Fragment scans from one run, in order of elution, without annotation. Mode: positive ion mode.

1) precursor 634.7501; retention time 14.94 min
very strong, > 50 %: 258.021 / 629.449
strong, 15–50 %: 243.079 / 578.295 / 579.373 / 620.316 / 621.314 / 630.401 / 632.360
medium, 4–15 %: 259.019 / 269.261 / 283.122 / 377.210 / 418.205 / 476.370 / 477.304 / 480.282 / 493.318 / 561.317 / 575.216 / 577.268 / 580.351 / 587.332 / 588.426 / 595.479 / 596.560 / 597.265 / 599.333 / 615.458 / 616.314 / 617.255 / 631.414
weak, ≤ 4 %: 355.142 / 461.147 / 517.387 / 563.308

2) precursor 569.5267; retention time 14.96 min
very strong, > 50 %: 313.149
strong, 15–50 %: 255.117 / 271.104
medium, 4–15 %: 311.226 / 314.164 / 371.202 / 553.238 / 567.406
weak, ≤ 4 %: 213.058 / 273.130 / 312.275 / 337.134 / 523.264 / 551.284 / 554.378

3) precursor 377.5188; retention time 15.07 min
very strong, > 50 %: 251.171 / 293.183
strong, 15–50 %: 253.189 / 283.230 / 294.174 / 297.233 / 307.212
medium, 4–15 %: 155.115 / 157.080 / 169.037 / 183.106 / 185.011 / 195.062 / 197.183 / 199.110 / 209.131 / 211.134 / 213.127 / 223.140 / 225.110 / 227.177 / 237.126 / 252.150 / 265.219 / 269.231 / 279.172 / 295.191 / 308.234 / 309.259 / 311.234 / 321.255 / 335.257
weak, ≤ 4 %: 239.169 / 241.168 / 254.163 / 278.189

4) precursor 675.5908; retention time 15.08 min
very strong, > 50 %: 337.188 / 541.307
strong, 15–50 %: 283.320 / 327.178 / 335.084 / 336.122 / 349.147 / 350.216 / 378.209 / 389.118 / 411.146 / 416.210 / 419.088 / 419.994 / 425.960 / 505.226 / 549.280 / 572.178 / 574.334 / 575.335 / 575.491 / 585.525 / 591.241 / 601.525 / 629.030 / 630.429 / 630.696 / 631.330 / 638.259 / 656.114 / 656.610 / 657.137 / 657.384 / 657.678 / 658.156 / 671.383

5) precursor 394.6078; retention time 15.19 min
very strong, > 50 %: 134.121
strong, 15–50 %: 322.244 / 323.224
medium, 4–15 %: 135.108 / 252.081 / 282.167 / 324.249

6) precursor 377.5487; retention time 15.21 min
very strong, > 50 %: 293.182
strong, 15–50 %: 251.158 / 253.186 / 294.179 / 307.211
medium, 4–15 %: 155.128 / 183.151 / 185.147 / 195.140 / 197.143 / 199.166 / 209.142 / 211.138 / 213.162 / 223.162 / 225.127 / 227.211 / 237.176 / 239.179 / 252.164 / 254.166 / 265.143 / 269.216 / 279.174 / 283.218 / 295.191 / 297.221 / 321.194 / 335.229
weak, ≤ 4 %: 157.145 / 171.136 / 241.218 / 281.293 / 284.242 / 309.188 / 311.225

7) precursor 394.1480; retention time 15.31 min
very strong, > 50 %: 268.149
strong, 15–50 %: 267.190 / 269.158 / 335.260
medium, 4–15 %: 134.108 / 199.128 / 211.171 / 251.206 / 270.135 / 283.229 / 309.235 / 323.234 / 336.257 / 375.253
weak, ≤ 4 %: 131.024 / 181.089 / 197.082 / 213.163 / 224.170 / 225.052 / 227.238 / 230.125 / 235.133 / 237.149 / 253.123 / 255.168 / 265.235 / 281.203 / 291.114 / 297.228

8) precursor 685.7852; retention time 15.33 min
very strong, > 50 %: 355.083 / 383.152 / 407.178 / 595.054 / 637.678 / 683.499
strong, 15–50 %: 259.097 / 313.053 / 346.307 / 372.397 / 375.023 / 436.241 / 449.366 / 497.362 / 498.022 / 500.334 / 515.307 / 515.429 / 552.679 / 557.241 / 569.241 / 575.397 / 583.209 / 604.584 / 605.365 / 613.366 / 626.304 / 666.991
medium, 4–15 %: 250.146 / 465.208 / 507.208 / 525.333 / 546.366 / 585.522 / 641.240 / 655.304

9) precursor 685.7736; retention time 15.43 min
very strong, > 50 %: 683.310
strong, 15–50 %: 220.959 / 290.054 / 337.209 / 353.089 / 370.397 / 371.209 / 373.209 / 411.178 / 412.053 / 417.397 / 429.122 / 430.084 / 431.086 / 442.305 / 459.194 / 472.272 / 514.392 / 515.150 / 517.432 / 559.393 / 598.966 / 599.492 / 602.460 / 608.335 / 617.459 / 636.710 / 642.778 / 647.147 / 649.365 / 656.397 / 667.084 / 680.553 / 680.812 / 681.615 / 683.837

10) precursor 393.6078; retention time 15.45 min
very strong, > 50 %: 268.199
strong, 15–50 %: 134.137 / 267.216 / 269.162 / 335.276
medium, 4–15 %: 199.119 / 211.096 / 227.177 / 251.148 / 252.135 / 270.136 / 309.100 / 322.265 / 323.229
weak, ≤ 4 %: 155.103 / 235.081 / 237.154 / 241.195 / 265.157 / 281.138 / 283.195 / 291.101 / 305.154 / 310.183 / 324.224 / 336.172 / 349.216 / 365.259 / 375.090 / 375.418 / 376.229 / 376.925 / 377.201 / 380.056 / 381.679 / 382.054

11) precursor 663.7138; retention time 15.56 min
very strong, > 50 %: 551.305 / 607.291
strong, 15–50 %: 552.275 / 608.284
medium, 4–15 %: 495.268 / 496.175 / 553.288 / 609.298 / 661.409
weak, ≤ 4 %: 497.272

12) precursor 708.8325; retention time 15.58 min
very strong, > 50 %: 663.376
strong, 15–50 %: 607.303 / 664.303
medium, 4–15 %: 608.308 / 665.344
weak, ≤ 4 %: 551.234 / 706.411

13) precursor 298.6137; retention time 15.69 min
very strong, > 50 %: 123.146 / 148.958 / 175.081 / 199.064 / 253.151 / 255.241 / 256.168 / 282.217
strong, 15–50 %: 169.928 / 186.959 / 189.803 / 190.990 / 199.866 / 226.209 / 226.997 / 238.261 / 247.147 / 252.743 / 254.115 / 257.261 / 279.300 / 281.147

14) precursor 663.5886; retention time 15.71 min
very strong, > 50 %: 551.258 / 607.300
strong, 15–50 %: 552.275 / 608.261
medium, 4–15 %: 495.227 / 609.275 / 661.413
weak, ≤ 4 %: 496.285 / 543.369 / 544.377 / 553.210 / 619.285

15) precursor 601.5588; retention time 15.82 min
very strong, > 50 %: 349.196
strong, 15–50 %: 350.158
medium, 4–15 %: 319.084 / 415.180 / 459.304 / 483.246 / 543.405 / 545.383 / 599.367
weak, ≤ 4 %: 227.178 / 362.303 / 379.178 / 416.268 / 445.191 / 462.272 / 468.251 / 472.303 / 528.278 / 529.320 / 533.278 / 547.260 / 556.353 / 558.330 / 558.742 / 563.300 / 565.473 / 580.335 / 583.278 / 583.411 / 592.773

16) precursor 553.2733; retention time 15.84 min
very strong, > 50 %: 313.124
strong, 15–50 %: 314.160 / 551.320 / 551.636
medium, 4–15 %: 270.325 / 283.215 / 299.167 / 379.367 / 495.186 / 534.252 / 537.236
weak, ≤ 4 %: 165.205 / 177.083 / 232.115 / 252.116 / 282.991 / 297.115 / 311.237 / 327.167 / 338.178 / 351.428 / 386.397 / 429.210 / 508.205 / 509.513 / 511.264 / 517.417 / 519.377 / 531.688 / 535.423 / 536.325 / 536.775

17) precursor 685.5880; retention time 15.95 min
very strong, > 50 %: 683.398
medium, 4–15 %: 290.029 / 297.183 / 313.306 / 320.335 / 357.802 / 371.194 / 417.180 / 429.052 / 429.954 / 490.239 / 504.303 / 513.214 / 515.288 / 537.328 / 541.282 / 552.242 / 562.652 / 573.191 / 576.469 / 598.803 / 627.350 / 640.187 / 641.175 / 642.209 / 647.366 / 665.211 / 666.536 / 667.276 / 668.350 / 680.304
weak, ≤ 4 %: 355.070 / 405.042 / 552.804 / 560.209 / 617.325

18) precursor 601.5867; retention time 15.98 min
very strong, > 50 %: 349.157 / 415.171 / 599.422
strong, 15–50 %: 311.262 / 350.150 / 473.158 / 543.238 / 544.141 / 557.419 / 583.119 / 583.421
medium, 4–15 %: 265.136 / 269.271 / 283.227 / 297.210 / 305.189 / 317.135 / 319.138 / 321.086 / 341.110 / 343.074 / 344.187 / 371.203 / 384.310 / 416.173 / 421.220 / 459.328 / 501.217 / 541.380 / 545.344 / 555.287 / 558.230 / 564.303 / 565.210 / 582.390 / 597.195

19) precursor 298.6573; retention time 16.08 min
very strong, > 50 %: 167.116 / 237.240 / 280.156 / 281.136
strong, 15–50 %: 110.901 / 173.053 / 174.147 / 199.928 / 216.146 / 238.036 / 242.209 / 253.071 / 254.984 / 256.835 / 279.234 / 282.205
medium, 4–15 %: 158.207 / 192.022 / 197.990 / 209.054 / 256.115 / 268.958 / 279.019 / 281.771

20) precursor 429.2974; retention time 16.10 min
very strong, > 50 %: 311.288
strong, 15–50 %: 309.290 / 409.329 / 427.306
medium, 4–15 %: 216.094 / 244.238 / 245.199 / 261.085 / 301.088 / 307.134 / 313.053 / 315.101 / 331.161 / 337.178 / 367.276 / 371.197 / 381.180 / 383.244 / 385.116 / 387.120 / 392.323 / 393.331 / 410.134 / 411.237 / 412.377
weak, ≤ 4 %: 157.140 / 229.053 / 288.178 / 302.079 / 310.249 / 316.158 / 328.783 / 356.289 / 368.383 / 410.363 / 413.224

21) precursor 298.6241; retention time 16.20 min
very strong, > 50 %: 215.125 / 256.260 / 270.146 / 274.772 / 281.240
strong, 15–50 %: 108.147 / 187.108 / 189.021 / 199.022 / 199.956 / 211.905 / 219.116 / 251.209 / 252.750 / 253.220 / 278.960 / 280.147 / 282.179 / 282.928 / 292.959

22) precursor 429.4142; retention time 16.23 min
very strong, > 50 %: 311.248
strong, 15–50 %: 261.162 / 309.299 / 411.246
medium, 4–15 %: 259.815 / 301.049 / 312.324 / 328.193 / 365.166 / 366.924 / 371.145 / 372.255 / 382.167 / 383.162 / 387.030 / 410.303 / 412.268 / 427.316
weak, ≤ 4 %: 131.084 / 201.197 / 241.084 / 255.175 / 272.994 / 343.222 / 344.116 / 345.303 / 355.145 / 367.199 / 369.138 / 388.020 / 389.096 / 400.318 / 405.834 / 410.487 / 411.002 / 411.475

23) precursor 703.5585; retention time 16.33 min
very strong, > 50 %: 419.099 / 569.304
strong, 15–50 %: 263.093 / 420.163 / 570.296
medium, 4–15 %: 285.064 / 373.709 / 544.304 / 571.295 / 682.420 / 683.208 / 683.471 / 684.489 / 698.535 / 699.371 / 700.339 / 701.376
weak, ≤ 4 %: 243.154 / 264.134 / 339.084 / 357.204 / 377.072 / 421.065 / 435.119 / 435.294 / 525.382 / 659.545 / 666.562 / 682.884 / 685.099 / 686.415 / 697.518

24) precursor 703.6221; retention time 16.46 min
very strong, > 50 %: 569.300
strong, 15–50 %: 263.027 / 419.111 / 420.109 / 503.226 / 570.308 / 685.312 / 701.426
medium, 4–15 %: 242.991 / 285.053 / 344.236 / 350.169 / 360.741 / 386.804 / 403.241 / 421.266 / 445.144 / 449.147 / 461.211 / 490.397 / 571.481 / 573.272 / 575.449 / 576.772 / 577.275 / 603.334 / 606.366 / 628.999 / 634.548 / 645.257 / 659.514 / 666.322 / 684.547 / 688.220 / 692.272 / 701.187

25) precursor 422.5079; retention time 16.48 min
very strong, > 50 %: 336.251 / 337.253
strong, 15–50 %: 134.119
medium, 4–15 %: 148.093 / 195.170 / 296.263 / 321.089 / 322.224 / 338.291 / 350.260 / 351.204 / 377.222
weak, ≤ 4 %: 120.102 / 135.117 / 149.110 / 323.227 / 411.734

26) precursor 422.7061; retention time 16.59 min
very strong, > 50 %: 336.253
strong, 15–50 %: 134.131 / 337.282
medium, 4–15 %: 148.140 / 296.265 / 322.254 / 338.249 / 350.273 / 351.247
weak, ≤ 4 %: 195.080 / 321.171 / 364.211 / 365.207 / 377.166 / 405.318

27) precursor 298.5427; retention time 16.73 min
very strong, > 50 %: 196.959 / 213.116 / 233.146 / 252.886 / 254.178 / 279.998
strong, 15–50 %: 132.041 / 156.991 / 167.053 / 199.991 / 212.178 / 250.865 / 255.179 / 263.183 / 263.990 / 279.022 / 280.144 / 287.959
medium, 4–15 %: 221.020

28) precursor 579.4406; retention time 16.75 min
very strong, > 50 %: 577.422
strong, 15–50 %: 301.105 / 575.412
medium, 4–15 %: 231.178 / 243.201 / 276.116 / 297.996 / 303.227 / 327.223 / 355.203 / 377.242 / 409.209 / 409.745 / 447.243 / 461.289 / 466.916 / 468.116 / 469.236 / 470.741 / 489.277 / 509.244 / 521.107 / 531.242 / 532.226 / 535.287 / 544.323 / 549.304 / 559.341 / 560.250 / 561.236 / 562.383
weak, ≤ 4 %: 297.216 / 340.928 / 378.272 / 504.357 / 576.291

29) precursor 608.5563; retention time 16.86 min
very strong, > 50 %: 355.014 / 547.296 / 606.271 / 606.523
strong, 15–50 %: 309.199 / 339.257 / 351.257 / 353.159 / 360.366 / 377.255 / 384.246 / 393.191 / 418.461 / 425.306 / 429.088 / 435.137 / 440.679 / 448.269 / 467.233 / 495.491 / 499.366 / 519.441 / 545.178 / 547.848 / 551.277 / 561.326 / 561.993 / 563.348 / 563.870 / 577.336 / 587.584 / 589.899
medium, 4–15 %: 341.178 / 500.335 / 505.930 / 572.369

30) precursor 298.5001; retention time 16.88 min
very strong, > 50 %: 202.937 / 260.991 / 279.134 / 280.216
strong, 15–50 %: 156.115 / 184.990 / 199.208 / 212.866 / 221.240 / 226.222 / 238.147 / 241.117 / 254.899 / 262.960 / 268.150 / 270.147
medium, 4–15 %: 235.271 / 253.114

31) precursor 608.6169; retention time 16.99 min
very strong, > 50 %: 355.015
strong, 15–50 %: 427.202 / 463.390 / 551.338 / 552.215 / 591.330
medium, 4–15 %: 268.892 / 269.093 / 283.174 / 284.967 / 326.175 / 337.178 / 391.242 / 419.173 / 428.414 / 435.305 / 451.163 / 462.130 / 465.249 / 477.262 / 479.319 / 494.120 / 495.044 / 495.337 / 547.242 / 562.192 / 563.320 / 564.169 / 568.228 / 572.322 / 580.365 / 589.365 / 590.195 / 591.096 / 601.772 / 606.234

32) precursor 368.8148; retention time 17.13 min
very strong, > 50 %: 324.293
medium, 4–15 %: 325.343
weak, ≤ 4 %: 131.053 / 189.147 / 236.979 / 287.928 / 305.204 / 310.136 / 345.705 / 353.242

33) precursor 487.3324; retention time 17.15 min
very strong, > 50 %: 305.102 / 485.311
strong, 15–50 %: 319.148 / 429.232 / 444.196 / 469.243 / 471.203
medium, 4–15 %: 248.978 / 259.187 / 264.756 / 295.116 / 301.057 / 306.064 / 315.070 / 316.144 / 317.278 / 339.133 / 340.245 / 345.224 / 361.213 / 371.221 / 375.221 / 400.140 / 412.321 / 415.179 / 432.086 / 439.364 / 441.283 / 442.228 / 443.358 / 445.261 / 445.992 / 446.321 / 457.335 / 466.212 / 468.198

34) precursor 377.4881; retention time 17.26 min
very strong, > 50 %: 293.192
strong, 15–50 %: 251.170 / 253.179 / 283.242 / 294.184 / 307.191
medium, 4–15 %: 183.129 / 185.177 / 195.076 / 197.157 / 199.154 / 211.161 / 213.165 / 223.155 / 225.205 / 227.150 / 237.099 / 252.155 / 269.257 / 279.221 / 297.232 / 308.220 / 311.233 / 335.254
weak, ≤ 4 %: 155.146 / 184.194 / 198.109 / 209.088 / 239.160 / 241.112 / 265.162 / 280.167 / 281.169 / 284.215 / 295.200 / 298.202

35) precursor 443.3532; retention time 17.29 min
very strong, > 50 %: 261.079 / 425.243
strong, 15–50 %: 207.207 / 306.840 / 308.787 / 311.357 / 380.301 / 385.238 / 399.104 / 401.222 / 415.063 / 427.193 / 441.311
medium, 4–15 %: 168.084 / 198.241 / 262.022 / 262.857 / 270.210 / 301.131 / 325.257 / 329.244 / 339.106 / 342.178 / 358.147 / 370.891 / 374.172 / 384.920 / 395.190 / 397.083 / 407.048 / 409.420 / 413.022 / 420.771 / 424.278 / 426.121 / 435.756

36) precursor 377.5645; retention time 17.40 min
very strong, > 50 %: 293.181
strong, 15–50 %: 251.153 / 253.159 / 269.214 / 283.231 / 294.190 / 297.280 / 307.200
medium, 4–15 %: 155.038 / 157.123 / 183.136 / 184.031 / 185.097 / 195.187 / 197.079 / 199.148 / 209.159 / 211.150 / 213.158 / 223.094 / 225.169 / 227.144 / 237.109 / 252.150 / 254.170 / 265.185
weak, ≤ 4 %: 143.170 / 175.205 / 187.057 / 214.221 / 279.090 / 295.156 / 311.198 / 321.233 / 335.130 / 336.225

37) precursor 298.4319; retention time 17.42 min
very strong, > 50 %: 101.053 / 109.104 / 111.125 / 199.173 / 210.960 / 213.105 / 237.022 / 256.299 / 263.216 / 276.240 / 278.956 / 279.833
strong, 15–50 %: 157.116 / 179.084 / 182.959 / 198.895 / 220.834 / 279.198 / 280.186 / 293.772

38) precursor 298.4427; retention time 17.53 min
very strong, > 50 %: 109.053 / 172.959 / 237.147 / 252.803
strong, 15–50 %: 114.991 / 176.210 / 180.084 / 198.834 / 216.890 / 219.178 / 251.115 / 251.990 / 255.238 / 256.880 / 273.926 / 279.175 / 279.897 / 295.959

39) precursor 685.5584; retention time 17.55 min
very strong, > 50 %: 429.006
strong, 15–50 %: 355.032 / 430.045 / 430.982 / 683.343
medium, 4–15 %: 269.008 / 324.920 / 356.088 / 357.034 / 358.950 / 359.799 / 374.842 / 432.000 / 515.303
weak, ≤ 4 %: 258.176 / 270.907 / 302.890 / 360.190 / 360.847 / 362.137 / 403.189 / 428.000 / 428.382 / 444.322 / 536.673 / 572.384 / 597.110 / 662.635 / 664.994 / 666.597 / 667.207 / 667.780 / 668.475 / 669.300 / 675.491 / 676.991

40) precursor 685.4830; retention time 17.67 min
very strong, > 50 %: 429.036
strong, 15–50 %: 354.995 / 430.051 / 430.999
medium, 4–15 %: 356.009 / 358.918 / 666.671 / 667.489 / 674.596 / 683.399
weak, ≤ 4 %: 221.041 / 268.937 / 285.021 / 324.936 / 359.656 / 360.102 / 361.043 / 373.678 / 374.889 / 376.408 / 393.288 / 432.020 / 585.090 / 619.094 / 639.174 / 640.230 / 651.024 / 664.528 / 664.861 / 665.174 / 666.050 / 668.267 / 668.638 / 669.549 / 678.867 / 683.590

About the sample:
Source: Fungi
Mass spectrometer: amaZon X
Preparation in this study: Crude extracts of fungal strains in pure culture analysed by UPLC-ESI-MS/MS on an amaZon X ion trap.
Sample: setting: root endosphere isolate; method: UPLC-ESI-MS/MS, amaZon X; material: crude extract of pure fungal culture
Study: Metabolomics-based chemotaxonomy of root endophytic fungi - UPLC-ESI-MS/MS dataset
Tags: Endophytes, Fungi
Accession: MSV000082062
